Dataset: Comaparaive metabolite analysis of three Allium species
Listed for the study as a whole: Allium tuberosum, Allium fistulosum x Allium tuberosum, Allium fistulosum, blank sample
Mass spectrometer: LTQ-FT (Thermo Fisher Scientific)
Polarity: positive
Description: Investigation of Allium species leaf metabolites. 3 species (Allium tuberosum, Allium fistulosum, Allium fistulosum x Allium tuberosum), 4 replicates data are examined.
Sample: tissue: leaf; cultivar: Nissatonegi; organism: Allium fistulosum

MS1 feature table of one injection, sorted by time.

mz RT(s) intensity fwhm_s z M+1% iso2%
1141.667 3284 5.6e4 71 - - -
1124.725 3284 2.7e4 16 - - -
1073.316 3284 2.7e4 75 1 80 -
808.563 3284 2.3e4 23 1 58 -
871.186 3286 3.0e4 53 - - -
773.525 3286 1.9e4 21 - - -
794.583 3286 1.3e4 18 - - -
644.209 3288 4.2e4 68 - - -
852.253 3288 3.3e4 75 - - -
946.207 3288 2.3e4 58 - - -
781.561 3288 2.0e4 41 - - -
813.376 3288 1.6e4 20 - - -
1001.294 3289 3.9e4 75 - - -
797.167 3289 2.9e4 54 - - -
1039.322 3289 2.4e4 68 - - -
642.201 3289 2.1e4 28 - - -
702.230 3289 1.5e4 11 - - -
1072.316 3291 2.4e4 80 - - -
1005.250 3291 1.9e4 14 - - -
1094.246 3291 1.9e4 58 - - -
1019.225 3293 4.8e4 56 1 85 -
925.277 3293 3.7e4 75 - - -
872.187 3293 2.6e4 51 - - -
1041.320 3293 2.2e4 13 - - -
630.194 3295 1.0e5 76 1 28 -
1003.252 3295 2.3e4 27 - - -
723.146 3295 2.0e4 34 - - -
651.124 3295 1.4e4 28 - - -
469.355 3297 7.9e4 254 - - -
1123.720 3297 3.6e4 18 - - -
945.206 3297 3.0e4 51 - - -
757.561 3297 1.9e4 51 - - -
1140.701 3297 1.6e4 81 - - -
1096.244 3297 1.4e4 51 - - -
1254.543 3298 1.8e4 43 1 44 -
641.272 3302 3.0e4 17 - - -
359.748 3302 2.8e4 9 - - -
269.814 3302 1.8e4 16 - - -
378.020 3302 1.5e4 16 - - -
812.423 3304 6.3e4 21 - - -
570.828 3304 5.4e4 13 - - -
415.701 3304 3.4e4 6 - - -
1081.559 3304 2.4e4 21 - - -
553.254 3304 2.3e4 10 - - -
541.291 3304 2.0e4 7 - - -
1101.737 3304 1.6e4 20 - - -
1080.890 3305 5.5e4 20 - - -
843.457 3305 4.6e4 10 1 52 -
382.030 3305 4.4e4 19 - - -
852.395 3305 2.0e4 12 - - -
1081.224 3307 4.4e4 17 - - -
820.155 3307 2.6e4 7 - - -
607.267 3307 2.4e4 37 - - -
553.924 3307 1.7e4 9 - - -
810.271 3307 1.5e4 10 - - -
810.303 3307 1.4e4 6 - - -
381.036 3308 6.2e4 58 - - -
1080.223 3308 3.2e4 13 3 179 -
380.033 3312 1.1e5 11 - - -
1185.652 3312 1.5e4 11 - - -
309.004 3314 5.2e4 13 - - -
307.994 3314 2.3e4 13 - - -
312.998 3314 2.3e4 13 - - -
674.133 3314 1.8e4 14 - - -
236.184 3317 6.6e4 20 - - -
484.980 3317 1.6e4 22 - - -
311.002 3318 6.7e4 11 - - -
817.976 3318 2.2e4 40 - - -
478.981 3318 1.8e4 14 - - -
822.980 3318 1.6e4 45 - - -
820.965 3318 1.4e4 22 - - -
672.136 3318 1.3e4 14 - - -
821.904 3319 1.6e4 22 - - -
817.024 3321 1.7e4 34 - - -
820.982 3323 1.0e5 41 1 31 -
819.989 3323 9.7e4 40 1 59 33
265.954 3323 4.6e4 15 - - -
818.940 3323 1.7e4 34 - - -
818.969 3325 3.8e4 27 - - -
905.923 3325 1.5e4 22 - - -
307.997 3330 3.8e4 18 - - -
380.033 3330 2.6e4 13 - - -
811.381 3333 3.2e4 37 - - -
814.942 3333 1.6e4 9 - - -
415.198 3333 1.6e4 9 - - -
236.185 3335 5.9e4 10 - - -
235.179 3335 4.7e4 16 - - -
553.932 3335 2.3e4 24 - - -
313.992 3339 2.4e4 35 - - -
829.374 3343 1.5e4 37 - - -
811.388 3345 3.1e4 9 - - -
553.254 3345 1.4e4 54 - - -
309.004 3348 8.1e4 16 - - -
265.954 3348 8.1e4 43 - - -
380.033 3348 4.5e4 13 - - -
810.344 3349 7.9e4 16 2 68 -
541.283 3349 5.0e4 9 - - -
553.928 3349 3.8e4 10 - - -
1080.223 3349 3.6e4 6 - - -
540.940 3349 3.2e4 6 - - -
607.267 3349 2.7e4 7 - - -
811.458 3349 2.3e4 27 - - -
626.347 3349 1.9e4 23 - - -
810.323 3349 1.9e4 7 - - -
810.295 3349 1.8e4 20 2 71 -
819.916 3349 1.5e4 17 - - -
641.259 3349 1.5e4 14 - - -
541.618 3349 1.5e4 17 - - -
481.988 3349 1.5e4 7 - - -
1104.713 3349 1.5e4 29 - - -
415.199 3350 1.6e4 22 - - -
311.992 3352 2.5e4 16 - - -
814.962 3352 2.2e4 10 - - -
817.006 3356 1.9e4 17 - - -
815.010 3356 1.7e4 22 - - -
610.295 3358 5.5e4 10 - - -
376.039 3361 9.1e4 10 - - -
265.954 3366 6.1e4 29 - - -
235.178 3368 2.8e4 10 - - -
236.184 3378 4.3e4 17 - - -
267.952 3381 5.4e4 7 - - -
610.295 3385 5.6e4 19 - - -
312.999 3388 2.3e4 13 - - -
816.957 3388 1.6e4 10 1 34 -
811.380 3389 3.2e4 51 - - -
810.295 3389 1.4e4 12 - - -
236.184 3391 3.9e4 6 - - -
814.973 3391 2.1e4 10 - - -
236.184 3394 5.0e4 10 - - -
236.184 3400 4.1e4 7 - - -
313.992 3405 2.3e4 33 - - -
811.389 3411 3.2e4 14 - - -
818.969 3411 1.5e4 10 - - -
311.992 3413 2.0e4 14 - - -
478.988 3416 2.5e4 33 - - -
